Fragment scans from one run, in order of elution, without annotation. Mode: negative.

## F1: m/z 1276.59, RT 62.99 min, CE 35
1234.63 (45)
1233.58 (100)
1232.68 (17)
1215.71 (22)
1095.55 (25)
1094.53 (10)
1087.49 (28)
1069.49 (19)
1063.95 (11)
1046.78 (16)
1045.58 (51)
1044.50 (13)
1028.69 (12)
1027.44 (60)
1026.50 (26)
1009.53 (19)
969.51 (43)
968.34 (13)
967.11 (12)
925.54 (19)
924.48 (13)
864.63 (11)

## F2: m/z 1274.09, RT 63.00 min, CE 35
1232.57 (10)
1231.51 (100)
1213.49 (15)
1127.40 (8)
1103.37 (7)
1094.36 (8)
1093.48 (22)
1085.59 (16)
1067.30 (12)
1061.57 (11)
1044.47 (7)
1043.57 (44)
1025.46 (61)
1009.38 (13)
1007.54 (21)
989.63 (7)
967.51 (33)
923.62 (31)
881.54 (12)
863.56 (17)
827.47 (7)
809.47 (9)

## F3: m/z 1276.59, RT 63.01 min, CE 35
1234.54 (26)
1233.57 (100)
1232.79 (19)
1215.64 (18)
1095.46 (28)
1087.51 (22)
1086.54 (11)
1069.50 (20)
1063.49 (11)
1046.73 (12)
1045.48 (54)
1044.48 (19)
1027.48 (57)
1026.57 (14)
1011.44 (13)
1010.53 (14)
1009.54 (19)
1008.55 (12)
969.47 (26)
968.52 (13)
925.45 (14)
865.49 (10)

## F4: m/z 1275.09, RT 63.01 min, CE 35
1233.48 (12)
1232.60 (100)
1231.64 (19)
1214.69 (11)
1112.58 (9)
1094.46 (32)
1093.40 (19)
1086.50 (29)
1085.53 (10)
1068.54 (13)
1062.48 (16)
1061.56 (9)
1044.50 (40)
1043.59 (17)
1026.53 (58)
1025.51 (15)
1010.33 (14)
1008.73 (22)
1007.55 (9)
968.38 (19)
967.46 (13)
924.59 (29)

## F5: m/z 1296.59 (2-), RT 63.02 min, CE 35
1998.88 (13)
1980.51 (13)
1976.60 (62)
1948.07 (26)
1938.64 (88)
1935.78 (79)
1922.01 (18)
1829.37 (20)
1806.58 (13)
1278.52 (19)
1274.81 (53)
1237.61 (31)
1177.98 (57)
1161.40 (36)
1116.52 (41)
1115.53 (84)
1084.49 (100)
1055.54 (55)

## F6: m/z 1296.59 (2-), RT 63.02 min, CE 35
1999.82 (22)
1998.98 (8)
1994.92 (18)
1980.55 (38)
1959.90 (23)
1941.02 (9)
1937.29 (8)
1849.17 (3)
1266.09 (55)
1253.71 (27)
1248.22 (29)
1216.03 (100)
1200.70 (28)
1184.23 (50)
1182.57 (12)
1121.93 (18)
1115.32 (13)
1051.44 (20)
1027.51 (39)
913.56 (12)

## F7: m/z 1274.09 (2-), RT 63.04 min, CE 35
1970.29 (13)
1232.74 (15)
1231.56 (100)
1213.56 (15)
1103.42 (14)
1093.53 (25)
1086.42 (9)
1085.50 (40)
1067.40 (27)
1061.34 (14)
1051.42 (12)
1043.53 (61)
1026.52 (9)
1025.49 (70)
1009.52 (19)
1007.49 (26)
989.52 (15)
967.38 (38)
923.54 (39)
881.50 (19)
877.31 (15)
863.60 (23)

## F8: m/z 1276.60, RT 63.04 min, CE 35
1234.63 (28)
1233.62 (100)
1232.93 (27)
1095.55 (25)
1088.49 (17)
1087.48 (28)
1069.45 (14)
1063.61 (17)
1062.78 (11)
1046.61 (15)
1045.53 (38)
1028.51 (19)
1027.62 (44)
1026.50 (27)
1011.39 (21)
1010.54 (18)
1009.48 (29)
969.59 (24)
968.57 (12)
925.61 (25)
924.64 (17)
883.54 (15)

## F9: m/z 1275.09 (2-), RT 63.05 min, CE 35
1233.53 (14)
1232.56 (100)
1231.68 (36)
1104.24 (11)
1094.51 (24)
1086.49 (23)
1085.41 (14)
1068.57 (29)
1044.64 (58)
1043.39 (16)
1026.60 (47)
1025.59 (27)
1010.32 (30)
1008.40 (15)
990.61 (11)
969.59 (13)
968.51 (23)
967.64 (21)
924.46 (21)
923.37 (24)
872.62 (12)
864.51 (21)

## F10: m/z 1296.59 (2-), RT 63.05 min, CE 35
1990.54 (6)
1980.44 (41)
1974.78 (14)
1967.83 (16)
1279.19 (100)
1275.51 (38)
1237.35 (38)
1214.91 (16)
1049.53 (27)
1026.45 (6)
1013.35 (7)
546.33 (7)

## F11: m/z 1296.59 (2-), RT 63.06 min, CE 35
1999.86 (88)
1992.96 (11)
1991.69 (100)
1980.36 (49)
1968.31 (32)
1963.14 (29)
1960.63 (19)
1878.26 (33)
1279.18 (91)
1266.56 (57)
1201.68 (28)
1195.52 (60)
1171.61 (46)
989.29 (75)
585.49 (32)

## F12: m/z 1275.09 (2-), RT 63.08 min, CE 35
1232.56 (100)
1231.57 (36)
1213.93 (10)
1094.65 (17)
1086.55 (21)
1085.81 (14)
1068.55 (17)
1062.62 (15)
1052.52 (16)
1044.57 (53)
1043.48 (24)
1026.61 (58)
1025.53 (27)
1010.58 (12)
1009.65 (19)
1008.59 (14)
1007.69 (11)
968.50 (22)
967.56 (16)
924.57 (26)
923.48 (12)
864.45 (13)

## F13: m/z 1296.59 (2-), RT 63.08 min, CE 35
1994.95 (40)
1994.06 (14)
1988.82 (9)
1972.40 (19)
1965.00 (100)
1882.04 (12)
1691.47 (16)
1275.11 (77)
1222.74 (34)
1212.84 (10)
1181.70 (60)
1121.71 (18)
1116.54 (44)
1061.75 (26)
1006.78 (8)

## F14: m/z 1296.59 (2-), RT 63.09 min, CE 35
1986.93 (8)
1970.60 (13)
1965.60 (12)
1934.28 (15)
1869.65 (36)
1287.42 (68)
1275.61 (40)
1263.73 (16)
1255.77 (16)
1234.73 (20)
1193.01 (14)
1191.73 (100)
1181.53 (39)
1177.71 (21)
1164.42 (59)
1154.43 (66)
1027.39 (7)
979.12 (100)

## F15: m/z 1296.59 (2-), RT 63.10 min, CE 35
1993.07 (37)
1967.79 (19)
1943.75 (8)
1943.03 (26)
1931.93 (39)
1927.93 (75)
1926.05 (20)
1924.98 (12)
1850.66 (13)
1822.48 (32)
1277.46 (23)
1273.59 (21)
1265.79 (5)
1116.27 (19)
1115.52 (26)
1068.47 (100)
920.64 (24)

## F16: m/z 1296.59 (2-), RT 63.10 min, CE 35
1994.37 (100)
1495.87 (4)
1277.10 (10)
1253.36 (4)
1231.74 (5)
1117.59 (2)
1113.69 (3)
1031.53 (2)
961.30 (2)
934.39 (3)

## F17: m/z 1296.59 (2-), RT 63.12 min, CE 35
1993.61 (22)
1985.57 (14)
1968.60 (17)
1958.24 (7)
1947.51 (7)
1277.12 (51)
1275.79 (18)
1274.47 (13)
1268.31 (26)
1267.66 (39)
1231.46 (100)
1230.41 (22)
1224.28 (15)
1177.12 (10)
1121.58 (25)
1118.40 (33)
537.44 (7)
421.43 (29)

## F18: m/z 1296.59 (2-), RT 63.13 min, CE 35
1987.68 (19)
1984.61 (18)
1970.69 (10)
1954.43 (10)
1930.84 (12)
1916.93 (10)
1905.93 (23)
1891.63 (6)
1865.25 (6)
1318.44 (33)
1279.83 (32)
1275.72 (45)
1265.34 (39)
1213.32 (52)
1162.16 (100)
1116.46 (21)
1087.08 (9)
842.75 (25)

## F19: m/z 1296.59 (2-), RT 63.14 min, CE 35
1999.66 (9)
1957.46 (8)
1954.90 (28)
1943.48 (36)
1915.42 (7)
1280.53 (7)
1279.20 (11)
1275.75 (54)
1274.81 (7)
1254.11 (6)
1240.17 (100)
1226.74 (36)
1213.95 (33)
1213.27 (71)
1184.32 (13)
1158.72 (70)
1147.76 (13)
1121.59 (71)
1114.07 (16)
1048.60 (22)

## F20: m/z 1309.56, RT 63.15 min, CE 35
1276.64 (100)
1275.27 (16)
1223.43 (26)
1040.99 (69)
847.48 (6)

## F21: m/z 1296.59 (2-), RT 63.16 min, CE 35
1999.91 (35)
1991.95 (46)
1983.21 (38)
1970.41 (23)
1968.93 (13)
1962.39 (13)
1961.70 (14)
1946.96 (100)
1496.78 (45)
1320.90 (22)
1278.25 (28)
1268.64 (95)
1254.57 (46)
1135.44 (38)
1121.78 (39)
1117.45 (30)
1093.18 (13)
1075.77 (41)
817.84 (43)
802.92 (14)
786.41 (43)
707.93 (18)

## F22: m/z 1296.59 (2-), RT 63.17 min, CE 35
1995.74 (22)
1994.62 (13)
1980.30 (27)
1955.99 (13)
1933.85 (31)
1919.40 (21)
1917.59 (38)
1799.78 (13)
1406.55 (19)
1280.72 (54)
1276.20 (73)
1268.56 (71)
1238.22 (28)
1196.18 (29)
1121.86 (58)
1118.45 (100)
1117.74 (18)
1050.17 (40)
1023.08 (65)
589.40 (15)

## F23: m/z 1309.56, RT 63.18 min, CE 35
1291.99 (92)
1265.90 (21)
1257.90 (26)
1255.13 (76)
1158.82 (50)
1085.63 (19)
1071.22 (100)
1061.67 (19)
576.42 (74)

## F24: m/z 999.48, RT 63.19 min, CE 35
981.61 (47)
957.49 (49)
940.18 (100)
912.80 (37)
860.29 (21)
808.79 (61)
689.47 (52)
633.49 (34)
584.50 (28)
473.64 (65)

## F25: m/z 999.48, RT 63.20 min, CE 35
980.69 (100)
963.62 (37)
957.48 (57)
911.74 (35)
883.34 (76)
855.50 (20)
837.44 (35)
569.39 (28)
453.19 (45)

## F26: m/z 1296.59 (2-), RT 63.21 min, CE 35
1992.50 (62)
1977.97 (22)
1961.85 (32)
1957.65 (27)
1940.42 (30)
1919.64 (49)
1865.31 (32)
1834.61 (15)
1496.86 (84)
1279.64 (20)
1277.74 (100)
1268.62 (39)
1260.53 (26)
1254.61 (43)
1219.48 (38)
1195.47 (96)
1190.68 (35)
1178.79 (34)
1173.67 (26)
1142.02 (26)
1103.61 (14)
1080.65 (34)

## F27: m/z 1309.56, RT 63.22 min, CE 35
1287.82 (100)
1173.50 (12)
906.87 (15)
899.69 (42)
372.93 (47)

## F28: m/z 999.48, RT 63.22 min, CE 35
982.20 (100)
958.84 (67)
926.44 (30)
922.81 (17)
881.47 (88)
879.62 (14)
860.30 (28)
853.74 (50)
796.38 (20)
782.33 (37)
768.74 (26)
745.59 (22)
724.12 (95)
680.70 (8)
674.39 (12)
655.40 (30)
614.54 (16)

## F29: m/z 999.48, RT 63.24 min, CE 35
982.78 (32)
981.81 (19)
980.63 (42)
957.46 (85)
956.65 (80)
939.60 (100)
929.78 (43)
898.53 (25)
673.61 (96)
652.22 (14)

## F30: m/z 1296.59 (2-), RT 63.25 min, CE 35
1923.40 (20)
1894.84 (4)
1884.30 (30)
1875.93 (17)
1784.88 (27)
1279.69 (51)
1276.85 (44)
1268.87 (38)
1267.67 (100)
1253.21 (36)
1224.46 (15)
1178.76 (20)
1177.61 (18)
1122.79 (21)
1019.38 (15)
996.64 (21)
979.60 (24)
923.73 (7)

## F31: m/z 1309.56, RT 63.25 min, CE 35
1295.69 (24)
1288.25 (100)
1274.42 (10)
1250.97 (37)
1183.79 (51)
1156.71 (15)
1088.93 (11)
1004.59 (27)

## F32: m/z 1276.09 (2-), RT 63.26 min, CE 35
1234.63 (11)
1233.60 (100)
1232.69 (32)
1231.58 (18)
1215.61 (12)
1095.37 (23)
1094.16 (9)
1087.59 (29)
1086.65 (11)
1069.60 (13)
1068.73 (13)
1045.49 (42)
1044.53 (13)
1043.63 (14)
1027.64 (40)
1026.70 (32)
1009.52 (19)
969.55 (21)
968.32 (14)
967.23 (9)
925.50 (19)
924.33 (10)

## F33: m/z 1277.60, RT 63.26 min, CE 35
1235.58 (30)
1234.50 (100)
1216.79 (14)
1096.49 (27)
1088.71 (25)
1087.97 (24)
1069.65 (10)
1064.51 (13)
1047.73 (11)
1046.63 (36)
1045.57 (20)
1028.59 (48)
1027.51 (21)
1026.50 (13)
1012.33 (12)
1011.46 (10)
1010.33 (22)
970.57 (24)
968.40 (13)
926.42 (12)
925.57 (11)
866.48 (11)

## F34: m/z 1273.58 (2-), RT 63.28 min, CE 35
1231.61 (100)
1213.68 (12)
1189.53 (9)
1103.61 (7)
1093.51 (31)
1085.50 (37)
1067.43 (17)
1061.67 (11)
1051.43 (12)
1043.57 (56)
1025.51 (57)
1009.41 (24)
1007.54 (13)
989.46 (17)
971.50 (6)
967.38 (30)
949.34 (8)
923.37 (24)
881.32 (6)
877.44 (12)
863.41 (18)
587.43 (7)

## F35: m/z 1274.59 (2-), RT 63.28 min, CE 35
1232.66 (41)
1231.61 (100)
1213.50 (10)
1094.47 (10)
1093.57 (32)
1086.49 (17)
1085.48 (26)
1067.55 (13)
1044.53 (21)
1043.48 (54)
1026.52 (28)
1025.50 (46)
1009.48 (10)
1008.84 (17)
1007.46 (11)
968.60 (8)
967.43 (23)
924.44 (11)
923.47 (20)
905.30 (8)
881.38 (9)
863.48 (20)

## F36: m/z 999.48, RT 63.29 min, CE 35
981.65 (80)
969.41 (60)
957.32 (44)
953.09 (42)
939.67 (34)
937.69 (29)
922.01 (100)
919.53 (32)
901.83 (81)
899.52 (13)
897.54 (78)
892.41 (31)
865.61 (31)
809.75 (14)
803.96 (49)
763.66 (17)
729.55 (29)
633.85 (39)
606.54 (88)
527.35 (26)
453.36 (19)
381.04 (42)

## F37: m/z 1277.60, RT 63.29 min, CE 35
1235.56 (34)
1234.59 (100)
1233.68 (19)
1216.59 (10)
1096.48 (21)
1095.50 (9)
1089.68 (11)
1088.53 (28)
1070.54 (9)
1047.62 (12)
1046.57 (31)
1045.42 (10)
1029.59 (10)
1028.51 (37)
1027.60 (19)
1012.42 (11)
1010.64 (18)
1009.80 (12)
992.62 (9)
970.35 (21)
926.64 (16)
925.55 (12)

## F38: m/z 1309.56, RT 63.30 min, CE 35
1278.64 (59)
1274.73 (27)
1273.64 (32)
1266.88 (24)
1262.71 (10)
1192.61 (36)
1161.06 (56)
1141.98 (100)
1080.46 (21)
888.24 (28)
817.38 (24)
617.41 (95)

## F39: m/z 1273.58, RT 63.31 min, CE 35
1231.47 (100)
1213.65 (8)
1093.51 (30)
1085.43 (20)
1067.41 (15)
1061.61 (16)
1051.40 (10)
1043.49 (66)
1025.50 (65)
1009.29 (20)
1007.48 (15)
989.50 (12)
967.57 (44)
949.42 (6)
923.45 (37)
881.54 (11)
877.48 (6)
871.47 (12)
863.47 (15)
809.58 (9)
749.49 (6)
587.49 (8)

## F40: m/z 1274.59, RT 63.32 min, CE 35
1232.56 (36)
1231.60 (100)
1103.59 (15)
1093.60 (19)
1086.49 (18)
1085.52 (24)
1068.51 (15)
1067.58 (25)
1044.52 (27)
1043.48 (41)
1026.46 (33)
1025.57 (61)
1010.48 (14)
1009.44 (20)
1008.54 (15)
1007.56 (20)
989.69 (14)
968.52 (15)
967.63 (29)
924.43 (17)
923.47 (27)
863.55 (16)

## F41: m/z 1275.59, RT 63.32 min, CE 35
1233.50 (50)
1232.55 (100)
1104.49 (15)
1094.60 (44)
1086.43 (40)
1068.47 (30)
1062.62 (14)
1052.54 (18)
1045.63 (31)
1044.51 (60)
1043.65 (14)
1027.62 (27)
1026.58 (52)
1025.80 (33)
1010.51 (16)
1009.52 (23)
1008.56 (20)
968.66 (25)
967.91 (17)
924.68 (27)
923.91 (27)
864.49 (20)

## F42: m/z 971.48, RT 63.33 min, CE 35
953.61 (82)
931.13 (52)
928.60 (15)
927.65 (90)
926.61 (24)
910.53 (29)
909.42 (14)
902.63 (100)
901.57 (61)
873.45 (77)
842.70 (33)
798.52 (20)
763.95 (12)
729.10 (42)
645.62 (72)
641.54 (37)
629.43 (44)
617.61 (40)
611.75 (21)
539.85 (40)
471.50 (16)
453.52 (76)

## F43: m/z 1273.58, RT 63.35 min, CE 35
1231.59 (100)
1213.65 (11)
1103.58 (7)
1093.52 (27)
1085.47 (33)
1067.54 (16)
1061.53 (12)
1051.65 (10)
1043.55 (50)
1025.45 (48)
1009.49 (15)
1007.53 (24)
989.51 (6)
967.50 (32)
949.49 (7)
923.38 (37)
899.44 (10)
881.42 (9)
871.42 (9)
863.46 (12)
845.39 (14)
827.56 (8)

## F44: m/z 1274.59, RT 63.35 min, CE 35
1232.59 (75)
1231.55 (100)
1213.52 (14)
1094.54 (16)
1093.47 (35)
1085.46 (39)
1068.71 (16)
1067.51 (23)
1061.61 (27)
1051.54 (13)
1044.55 (27)
1043.50 (79)
1026.51 (35)
1025.49 (59)
1009.51 (18)
1007.55 (29)
968.49 (21)
967.58 (38)
924.46 (18)
923.57 (20)
881.51 (15)
877.28 (13)

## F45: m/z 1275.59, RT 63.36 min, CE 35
1233.53 (60)
1232.54 (100)
1214.41 (18)
1094.46 (38)
1086.51 (38)
1085.48 (15)
1068.53 (29)
1045.57 (22)
1044.50 (64)
1043.68 (14)
1027.57 (25)
1026.56 (55)
1025.63 (16)
1010.47 (14)
1009.70 (15)
1008.63 (22)
990.50 (16)
968.52 (28)
967.82 (18)
925.48 (15)
924.48 (28)
864.40 (19)

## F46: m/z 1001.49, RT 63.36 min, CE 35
983.81 (94)
965.58 (61)
963.43 (15)
957.44 (23)
942.79 (27)
941.73 (29)
933.46 (28)
927.65 (100)
926.02 (8)
921.62 (78)
905.41 (18)
903.32 (12)
775.55 (14)
733.36 (37)
689.81 (17)
640.35 (26)

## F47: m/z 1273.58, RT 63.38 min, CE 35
1233.61 (51)
1232.58 (100)
1231.97 (26)
1095.46 (15)
1094.52 (37)
1086.75 (34)
1086.08 (21)
1062.47 (13)
1045.60 (18)
1044.55 (47)
1043.43 (20)
1027.54 (38)
1026.52 (70)
1025.35 (13)
1010.57 (14)
1008.69 (18)
990.58 (12)
968.48 (30)
967.34 (13)
924.54 (26)
882.55 (13)
864.51 (17)

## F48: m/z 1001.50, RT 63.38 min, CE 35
985.08 (55)
983.73 (48)
961.17 (14)
957.40 (100)
943.71 (50)
942.55 (90)
941.78 (26)
925.89 (19)
921.76 (89)
920.82 (77)
841.57 (27)
817.91 (34)
759.61 (26)
596.39 (15)
561.45 (49)
517.58 (66)

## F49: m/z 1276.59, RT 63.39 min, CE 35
1234.70 (26)
1233.50 (100)
1095.56 (26)
1087.58 (25)
1086.60 (11)
1069.54 (19)
1063.68 (9)
1045.57 (54)
1044.51 (17)
1028.54 (16)
1027.52 (44)
1026.61 (13)
1011.49 (9)
1010.45 (11)
1009.64 (17)
970.62 (9)
969.65 (18)
968.74 (21)
967.54 (19)
951.51 (9)
925.54 (17)
883.67 (16)

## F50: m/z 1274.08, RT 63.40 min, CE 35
1232.57 (9)
1231.52 (100)
1127.39 (9)
1093.46 (19)
1085.52 (19)
1067.54 (17)
1061.55 (16)
1051.32 (8)
1043.45 (52)
1025.51 (54)
1009.34 (13)
1007.54 (16)
989.63 (10)
967.42 (28)
965.50 (7)
923.62 (25)
905.51 (7)
881.44 (13)
877.58 (6)
864.57 (7)
863.57 (14)
809.37 (7)

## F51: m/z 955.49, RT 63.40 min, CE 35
937.54 (100)
936.82 (31)
927.98 (6)
910.61 (8)
893.53 (35)
826.47 (6)
809.54 (24)
807.69 (11)
793.69 (15)
765.47 (8)
747.62 (18)
647.57 (8)
629.43 (41)
585.57 (7)
539.46 (44)
523.45 (18)
471.47 (50)
465.42 (31)
453.46 (8)
451.46 (11)
435.20 (6)
423.44 (17)

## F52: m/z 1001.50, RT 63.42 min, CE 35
991.52 (15)
986.89 (31)
983.35 (27)
979.58 (54)
970.74 (31)
969.56 (26)
958.51 (92)
942.77 (35)
928.05 (77)
927.37 (32)
921.44 (50)
903.89 (22)
893.05 (95)
843.34 (96)
829.36 (35)
737.73 (29)
634.28 (51)
584.29 (45)
567.37 (52)
517.71 (100)
480.41 (32)
422.36 (26)

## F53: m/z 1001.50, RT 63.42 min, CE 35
987.85 (11)
980.50 (67)
971.11 (32)
964.42 (9)
956.63 (24)
952.56 (14)
943.85 (17)
943.16 (16)
942.51 (11)
940.78 (27)
939.72 (100)
856.71 (6)
738.46 (20)
640.39 (24)
529.50 (34)

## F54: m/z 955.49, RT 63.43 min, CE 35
937.49 (100)
896.53 (13)
893.42 (33)
809.60 (55)
796.89 (10)
793.47 (18)
775.73 (24)
765.53 (34)
747.54 (39)
647.62 (10)
629.55 (95)
624.94 (13)
585.39 (30)
567.63 (18)
539.47 (76)
538.44 (12)
523.47 (13)
471.48 (85)
465.44 (17)
451.55 (21)
425.21 (10)
423.56 (30)

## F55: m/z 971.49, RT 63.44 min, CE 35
956.74 (68)
953.69 (33)
948.81 (9)
891.59 (100)
873.57 (30)
856.54 (9)
842.63 (10)
840.36 (14)
820.47 (11)
809.47 (68)
788.94 (9)
785.23 (10)
782.15 (28)
763.39 (20)
743.44 (12)
685.73 (46)
629.81 (19)
627.56 (20)
584.58 (18)
557.15 (11)
492.74 (23)
439.34 (10)

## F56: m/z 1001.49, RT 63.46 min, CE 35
984.22 (13)
976.07 (69)
964.38 (98)
956.28 (28)
944.72 (24)
943.56 (77)
939.79 (69)
928.79 (63)
926.36 (22)
922.62 (100)
883.48 (29)
879.46 (25)
671.71 (30)

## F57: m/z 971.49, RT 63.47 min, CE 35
953.66 (74)
935.39 (12)
933.04 (33)
927.76 (58)
924.50 (43)
918.50 (17)
910.76 (37)
909.55 (100)
900.75 (37)
899.64 (40)
891.98 (39)
881.44 (81)
832.68 (18)
809.48 (35)
793.21 (16)
706.41 (38)
640.36 (12)
629.52 (35)
627.32 (12)
578.42 (15)
555.79 (60)
481.65 (100)

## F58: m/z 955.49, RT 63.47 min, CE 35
937.42 (100)
895.68 (9)
893.53 (25)
892.79 (4)
869.33 (4)
817.63 (6)
809.47 (24)
775.56 (8)
747.30 (21)
645.70 (7)
629.50 (39)
625.54 (4)
611.19 (5)
585.39 (5)
539.43 (30)
523.55 (11)
471.56 (30)
465.12 (14)
451.55 (15)
439.14 (4)
435.38 (4)
423.42 (11)

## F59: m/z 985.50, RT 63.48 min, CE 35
971.39 (29)
967.73 (13)
954.19 (13)
949.72 (25)
947.38 (23)
941.64 (36)
940.58 (100)
939.51 (12)
927.53 (41)
925.51 (18)
918.61 (6)
825.62 (5)
747.64 (7)
681.05 (3)
663.67 (3)
644.36 (21)
499.47 (7)
483.16 (6)
477.37 (28)
449.71 (11)

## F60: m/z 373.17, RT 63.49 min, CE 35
355.27 (100)
309.31 (2)
293.24 (51)
291.23 (21)
275.30 (7)
263.20 (36)
245.16 (4)
201.16 (6)
189.08 (32)
183.11 (10)
173.06 (2)

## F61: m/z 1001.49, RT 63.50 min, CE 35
984.86 (49)
983.84 (14)
964.69 (10)
955.80 (30)
939.58 (98)
928.83 (23)
926.59 (100)
922.58 (92)
918.67 (12)
916.05 (61)
868.33 (24)
699.62 (6)
327.22 (14)

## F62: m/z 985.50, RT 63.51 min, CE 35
967.38 (29)
963.58 (15)
959.26 (8)
953.49 (8)
950.68 (19)
949.31 (34)
947.71 (20)
941.55 (100)
927.57 (38)
926.45 (16)
925.31 (52)
923.63 (9)
905.42 (9)
884.25 (7)
861.78 (7)
848.91 (28)
823.93 (14)
811.80 (9)
777.67 (13)
634.24 (9)
522.04 (30)
501.55 (9)

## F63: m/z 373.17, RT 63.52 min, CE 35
355.20 (100)
309.27 (5)
293.25 (68)
291.34 (26)
275.25 (6)
263.10 (51)
247.11 (4)
245.19 (8)
201.13 (6)
189.06 (26)
183.17 (17)
173.02 (2)

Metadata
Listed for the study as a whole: food metagenome, blank sample
MS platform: LTQ-FT (Thermo Fisher Scientific)
Sample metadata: organism: food metagenome; food: Pork hum
Study: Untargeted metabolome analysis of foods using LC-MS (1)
